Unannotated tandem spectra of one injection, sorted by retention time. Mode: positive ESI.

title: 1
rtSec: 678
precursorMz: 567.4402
mz_array: [175.1107, 193.1238, 231.0998, 257.1491, 278.2868, 282.2799, 283.1671, 284.1695, 287.1584, 311.1993, 312.1975, 326.2711, 552.5328, 564.4369, 564.6234, 565.4390, 565.6136, 567.4404]
intensity_array: [285, 251, 274, 281, 289, 260, 9999, 1899, 234, 959, 238, 446, 218, 305, 321, 579, 290, 5483]

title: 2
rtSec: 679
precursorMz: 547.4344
mz_array: [217.1210, 263.1624, 264.1659, 265.1686, 544.4084, 545.4083, 547.4343]
intensity_array: [190, 9999, 1597, 158, 117, 242, 2436]

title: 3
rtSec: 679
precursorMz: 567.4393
mz_array: [76.0396, 133.1012, 229.0830, 264.2706, 266.2828, 278.2839, 282.2841, 283.1675, 284.1707, 310.3121, 311.2000, 326.2710, 564.4375, 564.6033, 565.3369, 565.4354, 565.6050, 567.4392]
intensity_array: [316, 269, 359, 529, 336, 310, 305, 9999, 1836, 254, 992, 412, 555, 454, 278, 552, 344, 6015]

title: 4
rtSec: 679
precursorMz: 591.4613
mz_array: [123.0423, 233.1139, 251.1193, 261.1466, 275.1615, 276.1674, 277.1707, 279.1582, 291.1963, 305.1749, 333.2046, 334.2058, 348.2533, 433.3680, 588.4608, 588.5402, 589.4459, 591.4599]
intensity_array: [81, 59, 61, 88, 499, 328, 91, 202, 82, 87, 172, 70, 104, 128, 460, 68, 1621, 9999]

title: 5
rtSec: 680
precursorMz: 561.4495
mz_array: [123.0419, 181.0829, 235.1304, 245.1552, 246.1561, 247.1308, 249.1485, 261.1438, 263.1630, 275.1977, 305.2082, 399.3228, 558.4226, 559.3470, 559.3837, 559.4327, 559.5239, 561.4495]
intensity_array: [147, 124, 550, 108, 139, 107, 198, 165, 288, 246, 151, 210, 292, 130, 329, 1354, 228, 9999]

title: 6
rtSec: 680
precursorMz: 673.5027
mz_array: [331.1527, 333.1678, 334.1726, 335.1829, 345.2041, 359.1870, 359.2199, 361.1984, 361.2295, 363.2110, 385.2364, 386.2396, 387.2460, 389.2300, 390.2352, 670.5115, 671.4933, 673.5019]
intensity_array: [323, 1643, 283, 519, 158, 110, 135, 489, 189, 99, 464, 469, 124, 411, 115, 554, 1326, 9999]

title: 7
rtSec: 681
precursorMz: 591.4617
mz_array: [123.0419, 233.1154, 247.1315, 248.1318, 275.1626, 276.1661, 277.1814, 279.1593, 291.1954, 311.1966, 333.2042, 334.2079, 348.2473, 588.4335, 588.5498, 589.3456, 589.4412, 591.4609]
intensity_array: [81, 54, 94, 63, 161, 129, 55, 179, 97, 83, 459, 96, 64, 1355, 67, 56, 1174, 9999]

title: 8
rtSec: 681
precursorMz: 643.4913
mz_array: [249.1474, 305.1730, 315.1566, 316.1603, 317.1733, 318.1764, 319.1811, 333.2045, 334.2113, 345.2053, 347.2224, 357.2037, 359.2208, 360.2232, 361.2359, 363.2146, 641.4756, 643.4900]
intensity_array: [131, 186, 842, 155, 9999, 1648, 272, 1163, 185, 234, 123, 164, 2229, 568, 536, 193, 1229, 5454]

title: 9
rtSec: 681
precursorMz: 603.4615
mz_array: [261.1467, 262.1490, 263.1247, 265.1415, 277.1415, 279.1577, 289.1449, 289.1775, 291.1605, 305.1747, 317.2068, 319.1887, 347.2195, 348.2216, 445.3681, 600.4722, 601.4763, 603.4604]
intensity_array: [3747, 362, 750, 1930, 504, 316, 296, 1643, 677, 383, 492, 1058, 9999, 2624, 559, 405, 6039, 9315]

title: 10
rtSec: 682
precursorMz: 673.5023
mz_array: [331.1529, 333.1682, 334.1700, 335.1831, 345.2036, 359.2192, 361.1982, 361.2351, 362.1993, 363.2148, 385.2371, 386.2384, 387.2469, 389.2288, 391.2469, 670.5112, 671.4905, 673.5018]
intensity_array: [290, 1578, 266, 544, 81, 205, 536, 278, 72, 159, 509, 748, 194, 464, 103, 778, 1570, 9999]

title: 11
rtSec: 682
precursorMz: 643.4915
mz_array: [305.1705, 315.1581, 317.1731, 318.1765, 319.1809, 331.1890, 333.2059, 334.2113, 345.2057, 347.2190, 359.2187, 360.2249, 361.2357, 363.2126, 385.2346, 578.5098, 641.4739, 643.4897]
intensity_array: [107, 402, 9999, 1889, 243, 160, 867, 119, 114, 124, 1055, 279, 372, 115, 101, 143, 821, 4663]

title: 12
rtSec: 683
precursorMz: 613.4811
mz_array: [275.1252, 277.1413, 291.1562, 299.1619, 301.1777, 302.1812, 303.1563, 303.1894, 305.1732, 319.1895, 327.1958, 329.2098, 330.2129, 331.2277, 333.2006, 347.2209, 611.4638, 613.4789]
intensity_array: [351, 482, 189, 557, 9999, 2154, 198, 214, 547, 884, 247, 1243, 267, 191, 309, 306, 671, 5195]

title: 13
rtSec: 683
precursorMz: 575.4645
mz_array: [123.0405, 217.1209, 219.1031, 223.1317, 233.1140, 235.1310, 236.1346, 247.1317, 249.1442, 261.1462, 262.1512, 263.1633, 289.1732, 291.1923, 557.4540, 572.4429, 573.4494, 575.4637]
intensity_array: [130, 341, 180, 639, 466, 9999, 1540, 192, 290, 2031, 300, 615, 275, 586, 136, 504, 7529, 9311]

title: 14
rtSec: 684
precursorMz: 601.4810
mz_array: [145.1006, 261.1468, 262.1507, 263.1543, 265.1412, 275.1619, 277.1399, 289.1788, 291.1588, 317.2058, 319.1886, 347.2205, 348.2231, 599.4634, 601.4808]
intensity_array: [106, 9999, 1620, 231, 112, 116, 106, 232, 146, 109, 183, 561, 123, 345, 6811]

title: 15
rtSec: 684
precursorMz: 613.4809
mz_array: [275.1268, 276.1252, 277.1429, 299.1619, 301.1785, 302.1815, 303.1575, 303.1908, 305.1732, 319.1900, 327.1952, 329.2093, 331.1886, 347.2217, 411.3618, 560.5010, 611.4628, 613.4804]
intensity_array: [1351, 217, 618, 1216, 9999, 2268, 242, 316, 671, 350, 233, 956, 356, 424, 253, 315, 1146, 5317]

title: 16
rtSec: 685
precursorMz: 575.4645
mz_array: [137.0576, 147.1175, 223.1324, 233.1186, 235.0946, 235.1304, 236.1338, 237.1380, 249.1478, 261.1463, 262.1458, 263.1614, 289.1776, 295.1647, 557.4514, 572.4381, 573.4499, 575.4653]
intensity_array: [126, 110, 334, 215, 168, 9999, 1076, 116, 136, 1000, 189, 312, 480, 109, 124, 201, 4172, 6669]

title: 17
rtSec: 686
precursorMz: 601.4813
mz_array: [145.1015, 151.0767, 261.1465, 262.1501, 263.1532, 289.1781, 319.1895, 347.2202, 348.2245, 599.4581, 601.4799]
intensity_array: [118, 114, 9999, 1793, 105, 187, 119, 628, 115, 221, 5639]

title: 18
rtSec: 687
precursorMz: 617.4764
mz_array: [275.1259, 277.1411, 301.1798, 302.1804, 303.1914, 305.1726, 306.1764, 331.2276, 333.2031, 347.2189, 475.9955, 477.9896, 540.0062, 558.0183, 560.5029, 614.4829, 615.4619, 617.4756]
intensity_array: [2746, 728, 877, 1022, 845, 7753, 1178, 713, 611, 1074, 652, 936, 2380, 1019, 1180, 810, 4170, 9999]

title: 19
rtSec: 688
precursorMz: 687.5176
mz_array: [243.1347, 345.2050, 346.2073, 361.1991, 361.2334, 373.1995, 375.2156, 377.2298, 399.2145, 400.2200, 401.2299, 402.2349, 403.2473, 404.2493, 527.4099, 684.4899, 685.5068, 687.5170]
intensity_array: [593, 2978, 844, 1429, 772, 756, 1172, 1163, 1184, 825, 6742, 1489, 4423, 1205, 500, 1761, 8539, 9999]

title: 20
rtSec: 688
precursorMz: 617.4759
mz_array: [275.1261, 277.1418, 303.1602, 303.1940, 305.1725, 306.1775, 331.2244, 333.2056, 347.2184, 393.9711, 475.9929, 477.9897, 540.0070, 558.0159, 560.5010, 614.4810, 615.4614, 617.4750]
intensity_array: [2212, 705, 755, 871, 7040, 1442, 835, 718, 1108, 565, 596, 1096, 2335, 962, 825, 720, 3205, 9999]

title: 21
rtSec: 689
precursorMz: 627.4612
mz_array: [217.1202, 291.1563, 315.1576, 316.1606, 317.1725, 318.1754, 319.1880, 343.2254, 345.2035, 347.2191, 471.3827, 473.3968, 529.4219, 560.5018, 561.5079, 624.0410, 625.4797, 627.4601]
intensity_array: [276, 245, 9999, 1992, 1820, 252, 794, 1093, 549, 392, 764, 419, 494, 3132, 903, 314, 490, 6576]

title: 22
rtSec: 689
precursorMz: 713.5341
mz_array: [375.2161, 399.2137, 400.2185, 401.2308, 402.2349, 403.2433, 405.2260, 427.2421, 429.2631, 431.2811, 433.2541, 433.2949, 453.3012, 710.4937, 710.9907, 711.4385, 711.5197, 713.5319]
intensity_array: [373, 2262, 721, 9999, 2231, 1033, 304, 349, 850, 843, 276, 420, 311, 697, 345, 292, 3493, 9247]

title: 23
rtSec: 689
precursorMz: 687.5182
mz_array: [333.1694, 345.2043, 346.2084, 361.2012, 361.2330, 373.1944, 375.2136, 377.2333, 399.2162, 400.2172, 401.2301, 402.2332, 403.2461, 404.2482, 445.3693, 684.4921, 685.5096, 687.5181]
intensity_array: [665, 3147, 779, 931, 626, 837, 1025, 1038, 654, 731, 4328, 1045, 4995, 1171, 458, 2226, 6733, 9999]

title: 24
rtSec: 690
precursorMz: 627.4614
mz_array: [217.1195, 315.1577, 316.1591, 317.1719, 318.1772, 319.1888, 343.2273, 345.2034, 345.2414, 347.2199, 471.3808, 473.4002, 529.4242, 560.5019, 561.5087, 624.0341, 625.4784, 627.4622]
intensity_array: [261, 9999, 1671, 1598, 249, 290, 566, 378, 415, 415, 632, 364, 301, 3098, 968, 305, 280, 5512]

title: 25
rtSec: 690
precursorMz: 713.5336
mz_array: [375.2175, 385.2333, 399.2154, 400.2169, 401.2312, 402.2341, 403.2452, 404.2479, 427.2487, 429.2672, 430.2632, 431.2410, 431.2783, 433.2886, 710.4857, 710.9863, 711.5174, 713.5325]
intensity_array: [299, 276, 2124, 516, 9110, 1786, 1010, 289, 318, 747, 276, 279, 762, 594, 1339, 848, 3855, 9999]

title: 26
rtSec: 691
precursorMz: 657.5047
mz_array: [315.1571, 316.1601, 317.1733, 318.1776, 343.1895, 345.2046, 345.2433, 346.2084, 347.2239, 359.2232, 361.2347, 369.2413, 370.2424, 371.2277, 373.2359, 654.5107, 655.4917, 657.5036]
intensity_array: [2790, 808, 4816, 860, 2634, 3667, 648, 951, 1194, 987, 2746, 1363, 1551, 654, 1782, 1316, 5991, 9999]

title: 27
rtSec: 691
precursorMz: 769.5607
mz_array: [123.0420, 285.1832, 289.1392, 427.2471, 433.2164, 459.2779, 460.2783, 483.2701, 485.2894, 486.2896, 487.2956, 511.4120, 512.4170, 569.4579, 766.5434, 767.5425, 768.0183, 769.5618]
intensity_array: [270, 222, 197, 195, 323, 226, 181, 759, 6713, 2210, 573, 308, 250, 181, 441, 2607, 181, 9999]

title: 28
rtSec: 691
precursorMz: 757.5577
mz_array: [261.1486, 415.2130, 417.2263, 418.2355, 419.2410, 443.2489, 445.2596, 446.2612, 447.2725, 471.2812, 471.3070, 472.3154, 473.2903, 475.3040, 601.4858, 754.5254, 755.5455, 757.5576]
intensity_array: [680, 655, 3159, 278, 764, 334, 700, 362, 606, 361, 422, 296, 847, 428, 532, 1067, 4716, 9999]

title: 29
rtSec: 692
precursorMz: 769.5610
mz_array: [317.1721, 433.2229, 445.2547, 457.2644, 459.2480, 483.2729, 484.2725, 485.2884, 486.2906, 487.2973, 488.3035, 511.4138, 517.3377, 766.5411, 766.5887, 767.4069, 767.5443, 769.5589]
intensity_array: [180, 297, 189, 208, 202, 714, 184, 7221, 2259, 774, 367, 304, 209, 230, 210, 189, 2033, 9999]

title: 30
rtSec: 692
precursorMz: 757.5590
mz_array: [123.0421, 261.1469, 319.1879, 415.2109, 417.2270, 418.2270, 419.2380, 445.2556, 445.2871, 446.2643, 471.2833, 473.2933, 475.3017, 601.4827, 754.5306, 755.0098, 755.5458, 757.5600]
intensity_array: [270, 978, 389, 852, 2798, 788, 660, 818, 576, 292, 521, 680, 307, 424, 1140, 301, 4475, 9999]

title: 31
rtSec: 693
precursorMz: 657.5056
mz_array: [315.1571, 316.1608, 317.1732, 318.1761, 343.1881, 345.2038, 347.1833, 347.2186, 361.2365, 369.2424, 370.2426, 373.2375, 586.5176, 587.5297, 653.9631, 654.5142, 655.4901, 657.5040]
intensity_array: [5663, 991, 6035, 1500, 3117, 2868, 1815, 1810, 3581, 980, 1445, 1349, 1427, 795, 776, 1465, 8075, 9999]

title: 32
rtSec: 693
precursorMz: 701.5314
mz_array: [359.1826, 361.2002, 363.2179, 385.1988, 386.1996, 387.2162, 387.2454, 389.2325, 390.2328, 391.2451, 401.2307, 402.2330, 403.2418, 415.2796, 417.2615, 698.5090, 699.5190, 701.5312]
intensity_array: [805, 1207, 1075, 622, 787, 1590, 983, 1571, 663, 3049, 8402, 2732, 1001, 1197, 1739, 1647, 9789, 9999]

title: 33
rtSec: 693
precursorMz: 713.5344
mz_array: [385.2363, 399.2148, 400.2224, 401.2310, 402.2351, 403.2419, 404.2509, 427.2461, 429.2618, 431.2777, 433.2931, 710.4897, 710.9929, 711.5182, 713.5321]
intensity_array: [217, 680, 151, 9999, 2539, 446, 106, 162, 263, 357, 189, 274, 174, 1203, 6694]

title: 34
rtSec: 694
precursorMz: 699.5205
mz_array: [359.1847, 361.2002, 385.1985, 385.2343, 387.2164, 389.2307, 391.2468, 401.2306, 402.2346, 403.2468, 413.2667, 415.2825, 417.2627, 560.5052, 561.5045, 696.5220, 697.5114, 699.5171]
intensity_array: [1028, 1053, 2036, 757, 1294, 1482, 1371, 8837, 2138, 1268, 590, 630, 1055, 1106, 556, 1132, 2866, 9999]

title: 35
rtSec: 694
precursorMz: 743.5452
mz_array: [399.2148, 401.2305, 402.2348, 403.2475, 404.2482, 415.2104, 417.2253, 418.2314, 429.2632, 431.2795, 433.2563, 459.2754, 461.2870, 487.3112, 543.4373, 740.5409, 741.5464, 743.5457]
intensity_array: [340, 2632, 617, 2510, 626, 442, 1565, 421, 727, 377, 406, 400, 321, 375, 327, 876, 4821, 9999]

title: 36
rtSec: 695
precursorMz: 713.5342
mz_array: [385.1984, 385.2355, 399.2159, 400.2174, 401.2317, 402.2344, 403.2405, 427.2465, 429.2638, 431.2777, 433.2918, 710.5005, 710.9863, 711.5167, 713.5338]
intensity_array: [167, 156, 592, 133, 9999, 2644, 515, 154, 291, 294, 181, 144, 122, 1174, 6913]

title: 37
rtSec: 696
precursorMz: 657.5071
mz_array: [315.1577, 316.1620, 317.1735, 318.1768, 319.1815, 343.1895, 345.2036, 347.1865, 347.2206, 361.2361, 369.2428, 370.2454, 375.2479, 586.5150, 587.4670, 654.5156, 655.4913, 657.5061]
intensity_array: [2293, 482, 9999, 1931, 323, 875, 689, 388, 507, 504, 325, 369, 190, 263, 207, 383, 2593, 6664]

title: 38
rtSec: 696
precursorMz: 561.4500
mz_array: [237.1141, 247.1682, 249.1476, 250.2536, 262.2532, 263.1621, 263.2577, 264.1664, 264.2682, 265.1715, 265.2760, 280.2660, 282.2794, 558.4579, 559.3742, 559.4351, 559.5221, 561.4517]
intensity_array: [234, 321, 920, 420, 1976, 9999, 255, 1977, 804, 185, 158, 336, 300, 349, 193, 1217, 449, 4680]

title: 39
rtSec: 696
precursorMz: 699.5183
mz_array: [359.1851, 361.1991, 375.2132, 385.2060, 385.2333, 387.2177, 388.2192, 389.2297, 391.2490, 399.2155, 401.2300, 402.2356, 403.2453, 404.2511, 417.2626, 696.5262, 697.5328, 699.5187]
intensity_array: [1206, 995, 516, 520, 691, 1876, 418, 1071, 1387, 407, 5790, 1181, 1058, 407, 1070, 986, 2376, 9999]

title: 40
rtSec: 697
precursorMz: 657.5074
mz_array: [315.1582, 316.1628, 317.1732, 318.1766, 319.1818, 343.1869, 345.2034, 346.2076, 347.1843, 347.2188, 361.2379, 373.2346, 654.5152, 655.4928, 657.5070]
intensity_array: [1018, 177, 9999, 2021, 277, 419, 359, 104, 156, 405, 327, 222, 121, 1240, 5195]

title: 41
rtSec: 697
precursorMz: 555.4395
mz_array: [151.0757, 181.0869, 215.1040, 216.1104, 243.1360, 244.1395, 245.1433, 264.2683, 551.6342, 552.6384, 553.2971, 553.4281, 553.6381, 555.4395]
intensity_array: [119, 110, 1167, 106, 9999, 1615, 113, 161, 170, 1053, 168, 101, 252, 7475]

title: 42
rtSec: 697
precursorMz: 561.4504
mz_array: [217.1189, 237.1145, 247.1673, 249.1460, 250.1547, 262.2542, 263.1188, 263.1622, 263.2608, 264.1650, 264.2690, 265.1659, 280.2622, 558.4538, 559.3794, 559.4327, 559.5115, 561.4487]
intensity_array: [174, 163, 215, 1328, 135, 758, 132, 9999, 139, 1687, 479, 158, 159, 259, 268, 1319, 553, 4611]

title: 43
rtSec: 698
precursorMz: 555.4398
mz_array: [123.0421, 151.0726, 215.1045, 216.1086, 243.1362, 244.1396, 245.1433, 264.2703, 278.2867, 551.6273, 552.6376, 553.6420, 555.4396]
intensity_array: [106, 113, 1185, 146, 9999, 1466, 194, 348, 257, 119, 1023, 115, 7065]

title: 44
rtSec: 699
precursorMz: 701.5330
mz_array: [359.1856, 361.2009, 361.2302, 377.2299, 387.2151, 388.2186, 389.2300, 391.2466, 392.2531, 401.2305, 402.2369, 403.2476, 404.2481, 415.2506, 417.2607, 698.5367, 699.5178, 701.5327]
intensity_array: [824, 1407, 935, 1217, 1708, 569, 1611, 4326, 848, 2326, 593, 1764, 590, 768, 634, 1209, 7280, 9999]

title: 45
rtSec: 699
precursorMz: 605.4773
mz_array: [261.1473, 263.1636, 277.1794, 279.1576, 289.1762, 291.1577, 291.1951, 292.1964, 297.1441, 319.1888, 320.1922, 333.2060, 347.2221, 542.4893, 602.4564, 602.5045, 603.4969, 605.4767]
intensity_array: [322, 379, 167, 176, 184, 345, 1318, 172, 219, 1020, 208, 179, 172, 337, 1277, 1472, 4221, 9999]

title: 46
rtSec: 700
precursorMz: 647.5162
mz_array: [123.0431, 239.1270, 303.1563, 304.1594, 305.1711, 307.1887, 308.1938, 318.1785, 319.1893, 320.1922, 331.1893, 333.2032, 347.2176, 361.2354, 367.2270, 644.4935, 644.9485, 645.5062]
intensity_array: [163, 278, 380, 339, 502, 8456, 1238, 252, 9999, 1534, 171, 469, 366, 576, 213, 1363, 311, 6938]

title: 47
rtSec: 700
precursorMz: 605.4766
mz_array: [123.0412, 205.1232, 233.1142, 261.1490, 262.1500, 263.1620, 289.1790, 290.1807, 291.1609, 291.1932, 292.1961, 319.1891, 320.1927, 333.2072, 413.3342, 602.4881, 603.4934, 605.4760]
intensity_array: [172, 141, 363, 374, 277, 267, 379, 163, 199, 1046, 201, 773, 156, 145, 129, 1383, 3425, 9999]

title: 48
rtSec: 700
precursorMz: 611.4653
mz_array: [239.1426, 261.1460, 275.1606, 297.1483, 299.1625, 300.1671, 301.1771, 303.1928, 327.1940, 328.1946, 329.2113, 330.2143, 331.2217, 551.4425, 552.4410, 608.4977, 609.4442, 611.4655]
intensity_array: [818, 1832, 1082, 448, 9999, 2337, 1478, 1559, 1525, 409, 3330, 584, 1214, 1072, 363, 454, 981, 8437]

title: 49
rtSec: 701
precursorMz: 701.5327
mz_array: [359.1820, 361.1989, 361.2381, 362.2409, 377.2319, 387.2153, 389.2298, 390.2331, 391.2460, 401.2270, 403.2477, 415.2485, 417.2608, 562.5168, 698.5078, 698.5359, 699.5233, 701.5331]
intensity_array: [920, 3108, 1725, 600, 1208, 1904, 2239, 610, 4177, 780, 1957, 909, 564, 887, 743, 861, 7016, 9999]

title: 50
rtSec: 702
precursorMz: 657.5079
mz_array: [315.1577, 317.1730, 318.1764, 319.1808, 343.1880, 345.2032, 347.2197, 361.2365, 373.2370, 655.4928, 657.5069]
intensity_array: [419, 9999, 1955, 300, 114, 268, 261, 127, 155, 535, 3227]

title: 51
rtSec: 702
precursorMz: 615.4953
mz_array: [261.1464, 262.1504, 275.1631, 277.1415, 279.1573, 299.1620, 300.1674, 301.1774, 303.1942, 305.1738, 329.2108, 330.2125, 331.2252, 333.2050, 347.2179, 612.4708, 613.4808, 615.4946]
intensity_array: [9442, 1694, 1308, 651, 491, 1023, 848, 677, 1620, 1741, 2339, 567, 1368, 968, 1096, 1896, 4270, 9999]

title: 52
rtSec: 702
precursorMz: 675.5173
mz_array: [319.1877, 333.1685, 335.1835, 347.2202, 349.1989, 359.2187, 360.2200, 361.1999, 361.2347, 362.2383, 363.2152, 364.2168, 389.2320, 389.2685, 391.2484, 672.5120, 673.5065, 675.5178]
intensity_array: [329, 715, 359, 1361, 1346, 523, 349, 1393, 4497, 760, 1268, 359, 716, 421, 368, 2090, 9999, 8666]

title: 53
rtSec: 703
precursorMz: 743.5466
mz_array: [341.2108, 401.2323, 402.2391, 403.2082, 403.2447, 405.2258, 406.2325, 415.2083, 417.2253, 418.2290, 429.2612, 431.2388, 431.2694, 433.2567, 459.2659, 740.5500, 741.5564, 743.5472]
intensity_array: [433, 3337, 892, 1199, 2115, 1500, 479, 534, 2141, 750, 2259, 518, 529, 682, 685, 1108, 6606, 9999]

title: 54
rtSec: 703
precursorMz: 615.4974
mz_array: [261.1467, 262.1503, 275.1624, 277.1431, 299.1644, 300.1672, 301.1770, 303.1938, 305.1747, 329.2088, 330.2139, 331.2262, 332.2288, 333.2043, 562.5201, 612.4681, 613.4811, 615.4964]
intensity_array: [9999, 1512, 1482, 683, 656, 440, 665, 1629, 524, 1739, 371, 1310, 437, 540, 478, 715, 3676, 8754]

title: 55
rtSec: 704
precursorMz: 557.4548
mz_array: [177.0918, 179.0696, 193.0853, 195.0594, 201.0897, 215.1035, 217.1199, 218.1237, 233.1126, 243.1369, 244.1389, 245.1453, 247.1665, 273.1850, 298.2754, 369.1742, 555.4393, 557.4548]
intensity_array: [319, 475, 419, 399, 1417, 1709, 7900, 2575, 551, 5288, 926, 647, 455, 551, 339, 347, 8852, 9999]

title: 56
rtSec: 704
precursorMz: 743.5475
mz_array: [401.2305, 402.2320, 403.2114, 403.2440, 405.2279, 417.2260, 419.2350, 429.2617, 430.2631, 431.2419, 431.2751, 433.2582, 459.3060, 740.0118, 740.5144, 740.5560, 741.5626, 743.5466]
intensity_array: [5751, 1315, 842, 1337, 1665, 2949, 543, 2336, 726, 597, 954, 599, 603, 715, 1267, 1597, 9013, 9999]

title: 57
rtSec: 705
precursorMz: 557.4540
mz_array: [97.0639, 123.0384, 181.0846, 197.0806, 201.0905, 215.1040, 217.1196, 218.1246, 223.0926, 243.1370, 245.1509, 247.1691, 265.2729, 273.1849, 279.1232, 554.2625, 555.4376, 557.4565]
intensity_array: [464, 815, 442, 527, 1244, 883, 9999, 1424, 406, 3574, 1212, 464, 577, 1050, 451, 527, 5351, 9115]

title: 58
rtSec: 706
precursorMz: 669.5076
mz_array: [285.1844, 311.2957, 317.1715, 331.1860, 343.1883, 345.2064, 357.2064, 359.2199, 360.2220, 361.1977, 361.2358, 383.2215, 385.2343, 387.2515, 511.4135, 667.4910, 667.7880, 669.5062]
intensity_array: [680, 881, 1109, 670, 867, 776, 1013, 9999, 2046, 1027, 3535, 2917, 2578, 1161, 1155, 2342, 1120, 5991]

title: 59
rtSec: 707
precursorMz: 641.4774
mz_array: [299.1605, 301.1793, 303.1559, 305.1718, 315.1576, 316.1610, 317.1735, 319.1887, 327.1930, 329.2081, 331.1890, 343.2275, 347.2206, 359.2213, 543.4409, 574.5168, 639.4965, 641.4778]
intensity_array: [737, 1081, 1251, 690, 9999, 1516, 2057, 2751, 1789, 809, 2387, 804, 694, 690, 673, 2080, 2639, 8666]

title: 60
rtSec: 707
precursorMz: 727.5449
mz_array: [385.2306, 389.2299, 399.2145, 401.2321, 402.2333, 403.2464, 413.2613, 415.2050, 415.2462, 417.2236, 417.2606, 443.2775, 445.2553, 445.2859, 562.5206, 724.5562, 725.5356, 727.5452]
intensity_array: [1147, 767, 1374, 5493, 1931, 629, 640, 661, 1094, 853, 614, 1178, 697, 697, 1448, 669, 4382, 9999]

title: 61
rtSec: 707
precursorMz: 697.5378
mz_array: [361.1992, 361.2353, 362.2018, 383.2202, 385.2362, 386.2380, 389.2309, 399.2181, 401.2312, 411.2501, 413.2650, 415.2459, 415.2839, 562.5192, 563.5229, 695.5224, 695.9805, 697.5374]
intensity_array: [2323, 1092, 687, 2307, 9999, 2405, 1571, 929, 1559, 1089, 1038, 907, 754, 3049, 734, 3100, 765, 8564]

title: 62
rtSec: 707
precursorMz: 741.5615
mz_array: [399.2144, 400.2189, 401.2303, 402.2333, 403.2440, 405.2232, 415.2100, 417.2272, 419.2403, 427.2470, 429.2616, 431.2764, 433.2592, 459.3094, 738.5582, 739.5484, 740.0099, 741.5623]
intensity_array: [1703, 742, 4731, 1520, 1391, 787, 695, 1808, 478, 590, 2445, 1515, 537, 556, 892, 4858, 2568, 9999]

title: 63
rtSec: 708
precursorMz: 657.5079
mz_array: [315.1576, 317.1730, 318.1767, 319.1815, 345.2061, 347.2205, 375.2516, 655.4928, 657.5071]
intensity_array: [173, 9999, 1739, 267, 235, 143, 119, 300, 3630]

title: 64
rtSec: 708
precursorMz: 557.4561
mz_array: [123.0429, 181.0850, 195.0979, 209.0842, 215.1015, 217.1216, 243.1357, 245.1516, 246.1580, 249.1458, 259.1656, 264.2686, 265.2745, 266.2750, 273.1828, 284.2880, 555.4371, 557.4540]
intensity_array: [260, 153, 139, 128, 148, 569, 568, 752, 157, 230, 304, 389, 370, 236, 458, 141, 541, 9999]

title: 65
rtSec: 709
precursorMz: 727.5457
mz_array: [317.1746, 385.1993, 385.2390, 386.2383, 399.2149, 401.2317, 402.2354, 413.2648, 415.2455, 417.2305, 443.2768, 445.2585, 562.5178, 685.4387, 724.5374, 724.5740, 725.5362, 727.5460]
intensity_array: [749, 571, 1338, 553, 1324, 5400, 1407, 875, 868, 569, 1113, 778, 792, 731, 537, 607, 4135, 9999]

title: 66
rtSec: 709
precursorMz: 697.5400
mz_array: [361.2012, 361.2361, 383.2213, 385.2353, 386.2389, 387.2190, 389.2322, 399.2143, 401.2321, 403.2486, 411.2508, 413.2708, 415.2485, 415.2801, 562.5199, 695.5182, 695.9843, 697.5391]
intensity_array: [1737, 1288, 1362, 9999, 2644, 830, 1559, 819, 1112, 946, 1041, 738, 1025, 819, 1568, 2099, 1311, 8534]

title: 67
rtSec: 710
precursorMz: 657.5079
mz_array: [317.1736, 318.1765, 319.1814, 345.2046, 347.2189, 361.2358, 375.2503, 499.4144, 655.4955, 657.5073]
intensity_array: [9999, 2064, 343, 304, 203, 148, 134, 112, 262, 4143]

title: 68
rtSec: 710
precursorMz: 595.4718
mz_array: [123.0419, 163.0734, 243.1370, 257.1519, 259.1300, 283.1678, 284.1716, 285.1420, 285.1767, 287.1612, 311.1982, 312.2026, 313.2051, 335.2932, 592.4645, 593.2982, 593.4781, 595.4733]
intensity_array: [291, 180, 175, 579, 240, 9999, 2333, 223, 321, 433, 6332, 1288, 315, 196, 970, 186, 422, 7558]

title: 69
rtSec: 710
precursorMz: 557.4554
mz_array: [123.0415, 181.0849, 217.1218, 218.1240, 235.1344, 243.1352, 245.1520, 246.1568, 249.1478, 252.2604, 259.1682, 260.1655, 264.2714, 265.2751, 266.2762, 273.1836, 555.4380, 557.4550]
intensity_array: [222, 271, 240, 261, 231, 299, 1195, 241, 202, 205, 626, 175, 274, 370, 273, 273, 576, 9999]

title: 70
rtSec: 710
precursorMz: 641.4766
mz_array: [283.2644, 301.1775, 305.1753, 315.1581, 316.1619, 317.1725, 327.1946, 329.2125, 331.1881, 345.2395, 347.2177, 485.3996, 543.4418, 574.5195, 575.5245, 638.4515, 639.5032, 641.4786]
intensity_array: [677, 861, 630, 9999, 2049, 1527, 1575, 690, 1487, 1404, 619, 958, 574, 2773, 1247, 586, 2225, 8754]

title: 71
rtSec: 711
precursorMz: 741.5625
mz_array: [399.2139, 401.2304, 402.2333, 403.2454, 404.2461, 405.2267, 415.2136, 417.2236, 418.2256, 429.2609, 430.2625, 431.2784, 433.2550, 457.2904, 738.5466, 739.5474, 740.0123, 741.5651]
intensity_array: [1189, 5722, 1260, 1033, 458, 456, 446, 1382, 746, 2138, 733, 1318, 817, 468, 518, 4209, 944, 9999]

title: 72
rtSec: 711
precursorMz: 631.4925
mz_array: [289.1774, 291.1594, 291.1951, 303.1933, 305.1731, 317.1743, 319.1880, 345.2057, 347.2202, 348.2240, 349.2272, 562.5167, 563.5215, 574.5187, 629.4764, 631.4915]
intensity_array: [102, 179, 465, 154, 489, 121, 474, 277, 9999, 1907, 273, 382, 115, 123, 1014, 4187]

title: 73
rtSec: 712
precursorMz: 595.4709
mz_array: [181.0836, 209.0819, 221.1174, 257.1550, 269.1501, 270.1546, 283.1681, 284.1716, 285.1750, 287.1598, 311.1993, 312.2006, 313.2073, 315.1974, 592.4675, 593.3868, 593.4686, 595.4711]
intensity_array: [273, 217, 219, 333, 341, 347, 9999, 1588, 273, 325, 6235, 1183, 281, 215, 1888, 275, 978, 8188]

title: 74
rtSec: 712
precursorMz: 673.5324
mz_array: [317.1734, 318.1756, 331.1939, 333.2041, 345.2044, 347.1837, 359.2203, 360.2250, 361.2369, 362.2406, 363.2210, 387.2523, 388.2557, 389.2679, 415.2836, 670.5078, 671.5150, 673.5298]
intensity_array: [1036, 343, 565, 338, 514, 372, 2187, 502, 9999, 2368, 781, 1477, 417, 588, 346, 1118, 5761, 9159]

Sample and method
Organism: Homo sapiens
MS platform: maXis
Preparation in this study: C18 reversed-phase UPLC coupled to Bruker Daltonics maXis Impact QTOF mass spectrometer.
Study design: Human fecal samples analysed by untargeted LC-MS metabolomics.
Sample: method: C18 reversed-phase UPLC, Bruker maXis Impact QTOF; material: feces
Data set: ONR - Human- QTOF
